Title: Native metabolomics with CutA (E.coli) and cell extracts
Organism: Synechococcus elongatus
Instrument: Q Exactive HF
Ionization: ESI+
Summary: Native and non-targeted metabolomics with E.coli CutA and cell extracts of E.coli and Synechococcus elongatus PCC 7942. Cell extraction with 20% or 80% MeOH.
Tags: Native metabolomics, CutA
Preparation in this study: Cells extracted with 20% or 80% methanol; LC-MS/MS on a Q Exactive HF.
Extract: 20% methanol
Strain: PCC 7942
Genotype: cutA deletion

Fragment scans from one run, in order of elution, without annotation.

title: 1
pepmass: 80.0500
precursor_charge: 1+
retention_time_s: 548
mz_array: [53.003,53.998,65.935,76.907,80.050]
intensity_array: [53.9,10.1,2.5,2.4,100.0]

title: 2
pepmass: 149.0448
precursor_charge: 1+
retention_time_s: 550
mz_array: [56.899,65.039,71.931,73.047,75.027,91.058,93.037,114.074,121.029,121.039,149.045]
intensity_array: [9.8,10.1,8.5,41.3,16.1,100.0,41.9,9.9,41.8,11.1,58.9]

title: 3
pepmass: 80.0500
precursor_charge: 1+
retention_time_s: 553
mz_array: [53.003,53.998,68.088,80.050]
intensity_array: [64.5,11.2,2.8,100.0]

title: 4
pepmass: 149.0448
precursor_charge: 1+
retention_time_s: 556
mz_array: [73.047,75.027,91.058,93.037,93.071,121.029,149.045]
intensity_array: [39.0,22.0,100.0,53.8,10.8,42.7,46.2]

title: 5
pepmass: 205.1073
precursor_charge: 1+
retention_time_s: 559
mz_array: [153.003,155.019,171.014,179.055,197.066]
intensity_array: [11.8,23.1,100.0,3.4,17.6]

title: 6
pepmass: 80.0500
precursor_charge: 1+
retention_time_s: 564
mz_array: [52.019,53.003,53.998,80.050]
intensity_array: [3.9,69.7,12.1,100.0]

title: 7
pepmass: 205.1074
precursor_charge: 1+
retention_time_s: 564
mz_array: [153.003,155.019,171.014,179.055,194.030,197.066]
intensity_array: [11.8,24.3,100.0,3.1,3.1,19.1]

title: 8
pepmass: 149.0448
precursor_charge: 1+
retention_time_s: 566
mz_array: [73.047,75.027,91.058,93.037,121.029,121.039,121.065,149.045]
intensity_array: [43.5,24.0,100.0,53.2,29.3,10.1,9.6,61.7]

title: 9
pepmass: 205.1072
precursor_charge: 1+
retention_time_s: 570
mz_array: [153.003,155.019,171.014,179.056,197.066]
intensity_array: [11.8,22.5,100.0,3.3,16.1]

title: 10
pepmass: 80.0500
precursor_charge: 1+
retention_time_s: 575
mz_array: [53.003,53.998,55.436,63.653,80.050]
intensity_array: [66.0,11.5,2.3,2.4,100.0]

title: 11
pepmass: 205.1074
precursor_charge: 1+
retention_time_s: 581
mz_array: [153.003,155.019,171.014,179.055,197.066]
intensity_array: [13.1,21.2,100.0,3.3,16.7]

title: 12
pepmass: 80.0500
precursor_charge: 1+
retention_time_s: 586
mz_array: [53.003,53.998,80.050]
intensity_array: [67.3,15.1,100.0]

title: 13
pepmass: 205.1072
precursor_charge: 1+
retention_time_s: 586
mz_array: [153.003,155.019,171.014,179.055,197.066]
intensity_array: [12.9,23.8,100.0,3.1,19.0]

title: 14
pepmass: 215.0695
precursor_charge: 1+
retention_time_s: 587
mz_array: [55.055,56.035,74.097,83.086,94.038,101.866,116.053,141.861,179.118,197.128,215.070]
intensity_array: [5.2,4.6,30.4,4.9,4.3,5.3,7.1,5.1,6.6,32.3,100.0]

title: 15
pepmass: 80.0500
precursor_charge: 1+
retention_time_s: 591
mz_array: [50.241,53.003,53.998,56.155,80.050]
intensity_array: [2.4,71.3,12.4,2.8,100.0]

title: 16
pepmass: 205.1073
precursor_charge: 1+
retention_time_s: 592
mz_array: [153.003,155.019,171.014,197.066]
intensity_array: [12.6,22.3,100.0,16.3]

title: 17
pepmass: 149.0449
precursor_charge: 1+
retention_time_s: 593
mz_array: [65.039,72.879,73.047,75.027,91.058,93.037,121.029,121.038,139.964,149.045]
intensity_array: [17.6,7.9,38.5,34.2,100.0,45.4,48.7,8.9,8.2,66.5]

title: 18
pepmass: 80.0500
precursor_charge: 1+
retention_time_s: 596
mz_array: [53.003,53.998,55.418,80.050]
intensity_array: [61.7,11.7,2.6,100.0]

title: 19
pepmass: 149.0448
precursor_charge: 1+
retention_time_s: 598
mz_array: [65.039,73.047,75.027,91.058,93.037,121.028,121.038,149.045]
intensity_array: [14.3,46.4,26.4,100.0,50.5,44.0,10.3,59.6]

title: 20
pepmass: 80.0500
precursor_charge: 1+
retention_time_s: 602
mz_array: [53.003,53.998,55.554,69.588,80.050]
intensity_array: [64.4,10.9,2.6,2.6,100.0]

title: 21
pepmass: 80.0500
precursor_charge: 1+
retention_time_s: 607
mz_array: [53.003,53.998,63.855,70.842,80.050]
intensity_array: [61.4,11.5,2.4,2.3,100.0]

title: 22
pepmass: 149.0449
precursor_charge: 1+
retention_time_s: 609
mz_array: [65.039,73.047,75.027,91.058,93.037,121.029,121.039,137.152,137.164,149.044]
intensity_array: [27.1,35.2,30.7,100.0,52.4,56.9,16.0,9.2,7.8,65.0]

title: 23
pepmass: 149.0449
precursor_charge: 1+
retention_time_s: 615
mz_array: [53.031,65.039,73.047,75.027,91.058,93.037,107.087,121.029,149.045]
intensity_array: [8.9,10.6,40.7,20.5,100.0,49.9,11.2,49.9,64.5]

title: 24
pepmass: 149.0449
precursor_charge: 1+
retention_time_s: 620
mz_array: [53.928,65.039,73.047,75.027,91.058,93.037,121.029,145.025,149.045]
intensity_array: [7.6,12.4,35.9,24.0,100.0,41.7,30.9,8.5,45.3]

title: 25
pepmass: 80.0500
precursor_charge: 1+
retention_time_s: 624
mz_array: [53.003,53.998,55.271,57.729,63.637,80.050]
intensity_array: [64.9,13.2,2.1,2.3,2.4,100.0]

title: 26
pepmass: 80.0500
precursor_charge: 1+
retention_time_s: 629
mz_array: [53.003,53.998,74.943,80.050]
intensity_array: [63.4,11.6,2.1,100.0]

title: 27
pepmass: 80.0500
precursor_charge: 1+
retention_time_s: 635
mz_array: [53.003,53.996,53.998,80.050]
intensity_array: [64.9,2.3,13.6,100.0]

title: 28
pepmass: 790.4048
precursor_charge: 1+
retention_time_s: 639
mz_array: [57.071,71.050,83.050,101.060,175.015,231.078,275.068,331.130,387.193]
intensity_array: [3.6,4.3,8.5,4.5,29.3,7.0,10.8,100.0,61.4]

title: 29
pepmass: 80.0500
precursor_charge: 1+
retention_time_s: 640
mz_array: [53.003,53.998,75.205,80.050]
intensity_array: [66.3,13.8,2.5,100.0]

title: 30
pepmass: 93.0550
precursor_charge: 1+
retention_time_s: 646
mz_array: [53.039,57.034,75.045,91.054]
intensity_array: [4.6,100.0,7.3,10.3]

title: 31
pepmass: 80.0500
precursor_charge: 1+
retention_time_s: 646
mz_array: [53.003,53.998,55.036,80.050]
intensity_array: [67.9,14.1,2.3,100.0]

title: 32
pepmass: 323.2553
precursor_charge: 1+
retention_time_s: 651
mz_array: [265.214,300.059,303.311,323.255]
intensity_array: [13.9,5.8,14.2,100.0]

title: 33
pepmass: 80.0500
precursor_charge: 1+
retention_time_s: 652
mz_array: [53.003,53.594,53.998,54.640,80.050]
intensity_array: [72.6,2.5,12.2,2.5,100.0]

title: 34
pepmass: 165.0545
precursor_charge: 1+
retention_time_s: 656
mz_array: [59.061,67.055,79.055,81.070,83.061,91.058,95.049,95.086,105.034,105.070,107.013,107.049,107.061,109.065,109.101,119.085,121.101,122.036,124.087,125.060,135.044,137.060,147.117,148.087,150.031,165.055]
intensity_array: [0.6,1.1,2.7,1.7,2.3,0.7,1.4,0.9,0.7,0.7,1.6,1.8,3.1,1.8,0.8,0.9,0.8,5.8,1.5,0.6,1.4,1.0,1.7,2.1,14.8,100.0]

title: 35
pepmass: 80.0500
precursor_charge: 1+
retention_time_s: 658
mz_array: [53.003,53.998,80.050]
intensity_array: [62.5,13.1,100.0]

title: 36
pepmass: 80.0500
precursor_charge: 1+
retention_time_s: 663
mz_array: [53.003,53.998,64.997,80.050]
intensity_array: [68.6,11.6,2.6,100.0]

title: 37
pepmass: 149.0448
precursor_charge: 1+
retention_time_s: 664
mz_array: [65.039,73.047,75.027,91.058,93.037,95.956,105.034,121.029,143.047,149.045]
intensity_array: [14.6,49.7,23.0,100.0,37.4,10.0,40.5,48.5,10.3,59.6]

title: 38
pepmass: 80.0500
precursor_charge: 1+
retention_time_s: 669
mz_array: [53.003,53.039,53.998,80.050]
intensity_array: [62.1,2.3,12.5,100.0]

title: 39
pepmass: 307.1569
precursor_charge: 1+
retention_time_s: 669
mz_array: [69.070,71.997,95.923,109.101,118.137,197.011,198.991,213.007,214.986,225.043,229.001,229.027,230.980,232.996,236.164,239.059,241.036,247.012,248.990,255.054,257.032,307.158]
intensity_array: [4.4,3.4,3.6,4.7,4.3,18.6,14.7,32.1,47.8,14.9,100.0,5.1,10.3,20.0,3.6,8.9,9.5,20.5,7.1,11.0,20.5,9.9]

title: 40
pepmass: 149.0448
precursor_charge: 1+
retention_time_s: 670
mz_array: [65.039,73.047,75.027,91.058,93.037,99.964,121.028,149.045]
intensity_array: [21.3,38.1,13.3,100.0,39.1,12.0,82.9,60.2]
